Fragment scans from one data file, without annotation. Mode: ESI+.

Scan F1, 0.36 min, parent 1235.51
1219.48 | 55.5%
1218.37 | 100.0%
1217.42 | 20.5%
1216.41 | 13.3%
1192.43 | 5.5%
1191.38 | 11.3%
1190.35 | 7.1%
1172.40 | 5.7%
1171.48 | 4.8%
1170.43 | 13.1%
1122.52 | 5.2%
1121.37 | 5.1%

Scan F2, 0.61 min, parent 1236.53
1220.48 | 28.4%
1219.40 | 69.5%
1218.35 | 100.0%
1217.35 | 13.5%
1205.43 | 2.6%
1193.44 | 9.9%
1192.38 | 10.5%
1191.40 | 7.9%
1173.45 | 5.6%
1172.48 | 3.9%
1171.49 | 6.9%
1123.41 | 2.7%
1122.37 | 5.9%
1121.48 | 4.0%

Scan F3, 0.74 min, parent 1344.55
1328.50 | 19.8%
1327.49 | 57.4%
1326.41 | 90.9%
1325.39 | 38.6%
1301.55 | 52.7%
1300.48 | 100.0%
1299.43 | 18.0%
1279.40 | 22.7%
1245.58 | 19.3%
1244.49 | 43.3%
1243.53 | 31.1%
1199.48 | 25.0%
949.38 | 18.4%
948.41 | 19.3%

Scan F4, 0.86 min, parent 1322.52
1306.51 | 65.3%
1305.42 | 100.0%
1304.38 | 16.3%
1303.45 | 7.5%
1279.48 | 4.2%
1278.38 | 6.3%
1277.41 | 3.5%
1259.37 | 2.5%
1258.44 | 5.8%
1257.46 | 8.7%
1208.52 | 4.1%

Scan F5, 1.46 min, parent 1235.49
1219.39 | 53.3%
1218.39 | 100.0%
1217.40 | 21.1%
1216.38 | 15.7%
1204.43 | 3.6%
1192.42 | 8.1%
1191.44 | 11.3%
1190.34 | 10.7%
1172.40 | 6.0%
1171.39 | 7.8%
1170.41 | 11.4%
1136.23 | 2.9%
1122.52 | 4.9%
1121.42 | 6.5%

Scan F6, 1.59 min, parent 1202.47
1186.47 | 21.5%
1185.39 | 70.4%
1184.37 | 100.0%
1183.29 | 53.2%
1159.40 | 22.6%
1158.40 | 32.0%
1157.39 | 33.3%
1139.43 | 18.5%
1138.40 | 12.8%
1137.42 | 13.8%
1104.36 | 19.6%
1088.41 | 12.8%
1084.36 | 10.4%
619.20 | 40.0%

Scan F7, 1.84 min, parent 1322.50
1306.50 | 63.0%
1305.40 | 100.0%
1304.37 | 18.5%
1303.35 | 7.1%
1279.40 | 4.3%
1278.31 | 3.6%
1259.38 | 3.1%
1258.41 | 6.2%
1257.43 | 8.8%
1208.51 | 4.3%

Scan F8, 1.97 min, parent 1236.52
1220.46 | 29.1%
1219.39 | 68.8%
1218.38 | 100.0%
1217.39 | 14.6%
1193.42 | 6.9%
1192.42 | 9.4%
1191.40 | 6.5%
1173.48 | 6.3%
1172.41 | 2.2%
1171.45 | 5.9%
1122.44 | 6.7%

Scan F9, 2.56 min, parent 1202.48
1186.46 | 20.7%
1185.33 | 86.0%
1184.26 | 100.0%
1183.22 | 53.6%
1159.40 | 25.8%
1158.42 | 42.3%
1157.37 | 30.7%
1139.41 | 19.8%
1138.38 | 17.0%
1137.32 | 17.0%
1104.21 | 30.0%
1087.49 | 12.6%
1084.31 | 11.4%
619.11 | 42.2%

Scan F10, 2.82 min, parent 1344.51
1327.42 | 77.3%
1326.40 | 96.6%
1325.44 | 56.0%
1301.42 | 69.3%
1300.49 | 100.0%
1299.39 | 28.4%
1279.42 | 20.6%
1245.48 | 22.7%
1244.53 | 42.2%
1243.44 | 41.3%
1226.52 | 25.8%
1225.53 | 27.3%
1199.54 | 29.5%
948.37 | 20.4%

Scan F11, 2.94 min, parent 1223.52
1207.36 | 39.3%
1206.38 | 94.0%
1205.36 | 100.0%
1204.31 | 68.1%
1193.30 | 23.1%
1192.18 | 19.9%
1180.41 | 42.3%
1179.34 | 62.3%
1178.30 | 42.8%
1162.47 | 21.3%
1160.46 | 23.8%
1159.36 | 20.2%
1110.42 | 24.5%
1109.35 | 39.3%

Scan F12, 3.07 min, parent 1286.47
1270.43 | 23.7%
1269.37 | 70.4%
1268.40 | 100.0%
1267.36 | 77.1%
1266.31 | 22.4%
1264.51 | 56.4%
1263.85 | 51.1%
1255.42 | 30.5%
1243.44 | 27.3%
1242.36 | 39.0%
1241.40 | 44.5%
1223.42 | 32.7%
1222.51 | 25.9%
1221.36 | 27.3%

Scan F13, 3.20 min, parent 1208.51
1192.48 | 56.2%
1191.42 | 98.3%
1190.35 | 100.0%
1189.31 | 85.2%
1178.41 | 12.7%
1177.36 | 19.0%
1165.35 | 30.3%
1164.34 | 39.1%
1163.33 | 40.7%
1147.46 | 19.3%
1145.39 | 23.4%
1144.46 | 24.6%
1143.36 | 22.8%
1110.31 | 14.4%

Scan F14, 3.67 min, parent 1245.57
1229.45 | 31.6%
1228.40 | 89.4%
1227.35 | 100.0%
1226.28 | 91.6%
1214.32 | 27.9%
1202.40 | 42.8%
1201.35 | 67.0%
1200.31 | 43.1%
1181.28 | 35.7%
1180.33 | 25.9%
1147.50 | 43.7%
1146.43 | 74.3%
1115.45 | 38.3%
948.34 | 27.1%

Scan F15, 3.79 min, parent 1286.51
1270.42 | 28.7%
1269.36 | 75.6%
1268.33 | 100.0%
1267.21 | 60.4%
1265.09 | 31.2%
1264.52 | 56.3%
1263.89 | 40.8%
1243.42 | 32.3%
1242.52 | 37.4%
1241.37 | 50.0%
1223.39 | 37.6%
1222.38 | 35.5%
1221.48 | 31.4%
1187.47 | 18.6%

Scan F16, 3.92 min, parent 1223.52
1207.42 | 54.6%
1206.37 | 100.0%
1205.39 | 97.2%
1204.35 | 63.7%
1193.35 | 15.3%
1180.39 | 46.7%
1179.36 | 48.6%
1178.35 | 39.7%
1162.35 | 18.8%
1160.31 | 25.5%
1159.39 | 16.9%
1158.41 | 15.9%
1110.36 | 23.1%
1109.30 | 44.9%

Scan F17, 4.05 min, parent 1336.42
1320.61 | 42.5%
1319.50 | 62.5%
1318.40 | 100.0%
1317.43 | 67.1%
1314.74 | 79.0%
1314.03 | 57.6%
1313.41 | 71.2%
1287.06 | 59.5%
1286.50 | 45.3%
1286.00 | 75.4%
1278.05 | 36.7%
1277.48 | 35.6%
1273.39 | 45.1%
1272.39 | 50.7%

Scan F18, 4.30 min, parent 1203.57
1187.45 | 19.4%
1186.46 | 57.5%
1185.38 | 100.0%
1184.32 | 70.3%
1160.45 | 23.9%
1159.41 | 32.9%
1158.43 | 41.9%
1140.42 | 16.3%
1139.44 | 12.3%
1138.30 | 16.9%
1105.40 | 21.7%
1104.39 | 17.3%
620.19 | 12.9%
619.25 | 42.7%

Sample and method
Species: Homo sapiens, Streptococcus salivarius
Instrument: LTQ FT
Study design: Human A549 epithelial cells were incubated with bacteria (E. coli, P. aeruginosa, S. salivarius) or phage for 24 hours and analysed by nanoDESI-MS/MS. The design compares bacteria-exposed cells with untreated control cells across several m/z scan ranges.
Run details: material: A549 epithelial cells; time: 24 hours; extract: chloroform rinsed; method: nanoDESI scan range 1200-2000 m/z; treatment: S. salivarius co-culture
Title: A549 Epithelial cell Bacteria Interaction NanoDESI-MS/MS
